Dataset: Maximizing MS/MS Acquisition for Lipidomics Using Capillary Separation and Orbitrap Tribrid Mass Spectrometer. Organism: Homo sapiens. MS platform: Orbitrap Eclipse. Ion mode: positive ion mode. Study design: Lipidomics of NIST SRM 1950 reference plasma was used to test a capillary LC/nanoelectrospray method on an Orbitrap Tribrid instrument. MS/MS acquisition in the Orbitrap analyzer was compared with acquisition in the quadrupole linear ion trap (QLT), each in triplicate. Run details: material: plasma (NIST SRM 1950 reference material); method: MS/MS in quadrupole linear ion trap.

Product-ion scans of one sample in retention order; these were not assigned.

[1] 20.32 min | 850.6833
183.9870 21
345.1650 4
401.2750 12
441.3960 2
441.9870 3
457.2241 100
457.7261 10
513.3521 78
513.8910 3
709.0440 2
809.6531 2

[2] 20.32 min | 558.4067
59.0350 8
80.9700 9
95.0651 4
100.0740 6
102.0680 5
124.0400 7
127.1510 4
132.0920 4
133.1021 5
155.1761 9
187.1150 6
245.0111 4
275.2281 4
283.3040 7
284.2851 18
341.2331 11
358.2910 8
369.0850 13
369.4160 14
390.2580 9
397.3410 31
411.2930 14
431.4211 4
445.1410 12
446.2080 20
456.4881 4
457.4190 94
458.3270 4
460.3381 6
463.1691 4
502.3871 27
513.3281 100
513.6830 14
523.3391 4
540.4100 9
541.3440 7

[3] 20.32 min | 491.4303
56.9280 9
70.9950 12
72.9630 3
81.0180 4
83.0451 4
84.9880 9
88.9840 49
95.0881 3
97.1020 3
109.1050 3
110.9970 3
123.0590 5
133.0390 32
151.0440 4
155.0820 3
177.0260 4
184.1531 7
195.1940 3
201.9971 5
216.1761 5
239.2421 8
241.8470 2
249.0771 2
263.1051 3
265.3150 2
284.6890 8
319.2320 2
379.3560 7
384.7811 3
391.7060 3
401.4240 2
418.2290 3
435.3630 11
469.3400 4
473.3380 10
491.4280 100

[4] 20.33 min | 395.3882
54.9770 20
56.9491 100
66.9520 12
69.0121 58
71.0560 85
81.0860 48
83.0411 64
85.0690 78
93.0580 11
97.0640 89
99.0501 12
107.1441 28
109.1240 39
111.0280 43
121.0550 37
123.0890 29
125.0940 25
129.1191 10
135.1641 47
139.0760 31
149.1370 38
151.1710 10
152.9951 23
163.1310 26
177.1210 22
181.0221 19
191.0831 19
205.1620 14
209.1730 11
219.1470 17
233.2490 11
275.2440 12
279.2750 10
339.2730 10
359.3661 32
377.3651 36

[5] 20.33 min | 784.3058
69.0120 5
71.0860 14
79.0851 2
81.0190 20
83.0380 12
85.0960 13
86.0271 5
95.1100 28
111.1180 11
123.0590 10
125.1000 4
137.1211 5
151.1011 3
166.1330 2
178.9321 3
184.0090 100
185.1080 3
263.2561 10
266.2801 7
267.2230 15
280.2280 2
284.2420 4
328.2241 39
328.7511 3
442.1920 3
517.9240 9
766.3600 3

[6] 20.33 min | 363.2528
56.9730 30
69.0020 2
71.0861 3
81.0400 4
85.0171 2
95.1151 3
97.0700 2
102.0320 3
109.1310 2
121.1030 3
123.0851 5
143.1000 2
149.0370 63
202.1620 3
251.0150 100
284.9231 3
307.1320 57
345.1730 4

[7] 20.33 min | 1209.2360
97.0740 2
97.9660 9
100.0890 2
112.1340 4
126.0851 18
140.0691 22
141.0581 6
148.0030 2
154.0710 13
154.9200 7
168.0750 2
182.2160 3
209.8070 3
210.2211 100
211.1911 55
227.2580 15
228.1001 6
271.1860 5
272.2201 6
396.0150 2
455.3310 2
490.0860 7
540.8311 2
688.0900 7
689.3030 4
706.0480 8
732.4921 3
747.6570 2
941.2600 3

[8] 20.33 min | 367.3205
54.9650 23
57.0130 38
58.9890 11
66.9850 4
69.0141 11
71.0480 13
81.0070 5
83.0800 24
83.9950 4
85.0540 11
95.0150 9
97.1050 7
101.0551 58
109.1191 5
111.0551 78
123.1061 7
124.9930 4
129.0420 31
135.0070 6
144.8600 4
147.0430 5
149.0540 3
159.0621 4
197.1051 100
202.1091 5
225.8970 3
227.1470 4
237.1991 7
243.9920 9
255.0690 15
282.9890 5
293.1460 5
311.0460 23
325.1451 3
339.2300 8
349.2650 29

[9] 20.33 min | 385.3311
54.9300 9
56.9491 22
69.0630 10
71.0310 18
73.0340 31
74.0441 12
80.9950 10
91.0110 22
98.9921 14
100.9990 38
102.1210 12
111.0250 41
112.0920 18
115.0270 35
116.0520 10
128.9990 18
129.9580 9
142.9950 19
148.9820 20
149.8940 11
167.0250 19
167.9870 9
220.9370 31
222.0360 41
225.1270 100
226.0730 95
227.0441 14
228.0820 14
239.1210 28
240.1761 51
245.0580 10
262.9680 10
296.0660 19
299.0781 12
299.9741 22
358.7640 10

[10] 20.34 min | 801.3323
68.9831 6
70.9191 7
81.0410 22
83.0240 7
97.0670 16
104.0251 5
111.0651 18
123.1590 14
135.0780 5
140.1001 5
146.9970 4
149.1230 5
184.0880 100
185.0650 9
197.2460 5
245.1211 7
262.0811 9
263.0731 11
265.2730 7
280.2161 36
288.0400 8
306.2590 45
324.2360 13
328.3730 5
329.0910 20
400.0341 6
465.4010 7
534.1970 4
576.0590 6
603.3910 5
619.4271 10
654.0720 4
724.6320 5
766.7621 4
784.6350 4
785.3630 29

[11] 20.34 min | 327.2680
56.9540 7
66.8870 8
69.0600 5
71.0280 8
73.9440 5
81.0320 7
83.0740 7
85.0870 14
99.0021 100
104.9930 5
109.0290 6
113.0620 4
123.1071 8
127.0510 5
133.0410 6
134.9830 6
145.0260 5
147.1160 5
152.0120 10
153.0320 12
171.1350 7
173.0291 9
174.9840 23
189.1671 7
215.0950 13
228.1470 5
229.0600 11
233.0430 42
241.0731 5
250.9580 22
253.0961 8
270.9420 7
271.2460 8
285.0420 7
291.2130 5
309.2000 18

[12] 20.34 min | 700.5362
73.1070 5
95.0451 7
97.0420 4
109.1391 6
125.1670 4
148.8860 6
167.0590 9
184.0440 18
221.0611 15
222.1250 5
224.9250 20
226.1191 5
227.0320 27
239.0680 15
240.0560 8
241.1240 10
265.2650 5
294.9410 7
299.0790 12
300.1411 4
301.1461 6
339.3381 24
340.2720 23
369.2261 6
370.0901 4
371.2340 6
381.2900 8
382.3100 6
399.1861 21
495.4430 18
511.3930 16
525.4641 5
603.4611 4
604.5991 100
665.5130 14
700.5370 16

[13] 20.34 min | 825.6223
184.1210 38
185.1140 7
407.3750 37
413.0520 2
413.3630 7
435.3451 5
441.3231 100
442.2800 3
642.7670 2

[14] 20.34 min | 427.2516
57.0541 10
69.0770 4
71.0451 13
81.0760 4
83.0830 3
121.0960 11
139.1391 27
149.1241 4
157.0840 2
165.0560 16
167.1100 2
185.1420 26
203.1200 100
205.0820 3

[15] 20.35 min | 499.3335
331.1411 8
387.2401 55
442.8051 2
443.2700 100

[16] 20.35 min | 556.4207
73.9750 5
81.0091 3
89.0840 3
118.1271 6
123.0480 15
124.0940 49
133.1071 2
138.0270 6
140.1730 4
156.0221 3
239.0420 3
242.1620 33
274.1480 46
283.3500 100
303.3460 3
356.2971 40

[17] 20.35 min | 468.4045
56.9541 6
62.0060 3
71.0060 4
74.0931 2
81.0521 5
82.9840 3
88.9591 10
95.0001 2
97.9080 4
109.1260 3
123.0571 19
133.0150 6
142.0230 13
154.0370 7
183.9370 10
210.0890 2
257.2330 2
283.1810 22
300.3521 5
311.2550 16
327.2110 4
340.2841 100
340.8160 5
356.7570 6
366.2320 4
368.3530 61
370.6770 2
384.7521 3
398.8241 2
408.2401 3
422.3331 3
433.2080 6
450.5031 6
451.3290 2

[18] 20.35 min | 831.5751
70.9520 4
89.0680 4
104.1401 4
147.0301 3
148.9810 10
184.0921 94
185.0601 20
186.0270 5
208.8400 3
221.0301 6
225.0880 7
239.1780 13
280.7361 6
281.1290 4
298.9640 24
301.1710 7
302.7880 4
354.9840 37
355.4301 6
359.0620 13
372.8881 3
376.2040 4
413.2170 82
414.3140 90
415.1801 6
420.6680 7
428.8790 4
441.3970 89
442.2740 100
442.7420 10
502.4940 4
649.4950 12
652.3481 4
687.4421 4
773.6190 5
814.5771 4

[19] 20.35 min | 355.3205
54.9160 2
57.0281 26
66.9831 22
69.0230 4
73.0471 63
75.0731 3
83.0671 8
85.0330 15
88.0560 3
91.0140 61
97.0910 4
99.0641 2
111.1440 7
113.0130 16
121.1600 4
123.1460 4
131.1080 3
145.0401 3
146.9180 3
149.0850 4
159.0860 2
177.1710 3
179.0380 3
187.0441 4
203.1000 5
221.1760 4
231.1590 3
243.1220 11
249.1291 6
267.2330 5
269.0130 16
285.0950 100
299.1790 20
303.0440 5
313.2220 3
337.2400 4

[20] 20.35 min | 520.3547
69.0170 4
71.0400 2
81.0800 2
83.0940 4
85.0800 8
95.0350 3
102.1361 53
109.1390 3
111.0840 6
129.0161 6
135.0031 5
136.0920 3
159.0171 5
184.0750 100
239.2690 2
240.1220 4
298.9830 3
299.9841 2
368.3410 2
383.3091 5
391.2971 12
447.3021 15
502.3481 13
503.3600 8

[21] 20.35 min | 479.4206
88.0800 14
142.1060 100
284.9180 3

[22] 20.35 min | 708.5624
84.0470 2
184.0211 13
226.9010 5
227.2130 100
228.1740 64
413.0350 2
427.3350 3
691.4291 2

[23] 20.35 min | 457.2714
56.9400 4
71.0770 5
74.0890 6
82.9871 4
89.0450 4
109.0550 10
127.1250 34
133.0740 5
142.0620 4
142.9891 3
153.0480 6
165.0251 3
181.0220 14
185.1471 4
199.0741 11
202.2121 5
203.2100 14
227.0820 2
308.3690 26
315.1870 5
345.0410 7
345.4100 3
346.0770 20
387.1481 3
401.3450 24
402.2550 100
416.4321 4
423.3401 2
440.2990 3

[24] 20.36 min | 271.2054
56.9510 35
58.0621 5
68.9400 5
71.0360 12
81.0240 8
83.0370 5
88.0421 39
95.0220 12
98.9900 17
100.0620 5
101.1131 11
104.9750 8
109.1121 17
121.0770 9
123.0610 7
125.1261 9
128.9660 5
130.0090 36
130.9580 6
134.9610 7
139.1830 5
142.0550 64
145.0220 10
146.9830 10
158.9620 13
161.1021 6
169.1891 5
182.9770 5
197.1280 12
201.1851 8
211.0130 5
213.0491 7
215.0480 42
229.0310 26
253.2170 14
271.2040 100

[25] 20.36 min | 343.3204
56.9771 91
66.9660 17
68.9581 37
71.0530 52
72.9940 73
81.0900 26
85.0370 30
91.0090 58
93.1031 15
95.1160 60
97.1321 45
99.0421 27
100.0490 15
100.9650 37
105.1050 65
109.0521 52
111.1030 16
119.0281 22
121.1271 20
135.1040 15
137.1060 20
145.0940 14
163.0290 100
164.9851 13
175.0870 16
186.9651 17
202.1760 13
203.1001 20
213.0891 15
220.0930 21
254.9621 17
255.3130 15
286.9540 17
297.3451 14
325.4051 71
326.8830 19

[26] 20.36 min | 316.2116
54.9100 18
56.9300 27
66.9720 7
69.0510 7
71.0220 12
81.0580 26
82.0990 8
82.9981 9
85.0921 13
91.0851 9
92.9650 7
102.0240 43
121.1620 6
123.1361 21
127.9920 6
132.1491 6
139.0220 14
140.0320 30
144.1340 6
146.9801 7
148.9760 10
150.0120 14
150.9980 7
159.0040 25
175.1760 9
176.0960 44
184.1390 6
185.9160 7
203.1181 16
204.0551 20
216.0760 100
225.1170 8
226.9241 13
259.8740 11
260.2240 7
281.1390 8

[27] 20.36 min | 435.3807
57.0560 34
68.9710 33
71.1040 33
81.0630 28
83.0030 31
85.1090 43
95.0960 20
96.0360 13
97.0051 27
102.0500 21
111.0460 17
121.0221 86
125.1110 43
137.1411 27
148.9710 21
162.0840 54
163.0660 24
179.9470 100
182.0001 14
183.2191 18
183.9660 21
192.9631 15
199.1761 17
199.9410 20
200.2550 31
207.0861 16
209.9661 15
222.9020 21
295.2080 48
309.2690 13
313.0960 15
338.3490 13
380.2380 35
390.2341 15
400.4181 22
418.1920 15

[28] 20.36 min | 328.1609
56.9221 20
58.0021 7
69.0340 7
70.9880 8
73.0740 11
75.9161 7
81.0291 9
85.0080 6
90.9760 6
94.9370 5
95.9011 4
98.9690 27
112.9640 5
123.1361 13
152.0191 5
153.9460 14
156.1470 6
214.9891 11
216.1461 13
221.0420 98
225.0760 45
226.8710 6
229.1660 12
230.2240 6
233.1881 6
233.9901 18
239.0610 100
240.0810 6
251.2481 12
267.9750 8
272.0240 24
274.1420 6
284.2180 4
285.9800 7
309.8210 5
310.2491 11

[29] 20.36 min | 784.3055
69.0520 3
70.8930 4
71.8971 4
95.0820 7
110.0770 3
121.1030 2
137.1621 4
143.8170 3
184.0560 100
184.9920 15
250.0821 3
263.3000 5
264.2830 3
267.2361 6
279.2421 2
286.2411 4
305.3511 2
310.1080 3
329.3650 4
363.1430 2
369.3860 3
389.3910 3
415.3591 3
441.2160 22
452.4020 3
487.1530 4
517.9040 4
519.4301 3
588.6780 2
596.1610 2
618.3410 2
628.5260 2
696.4750 2
724.8470 4
729.6200 2
740.4790 2

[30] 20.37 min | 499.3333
73.9610 7
387.2630 13
388.2040 40
443.2361 17
444.3011 100
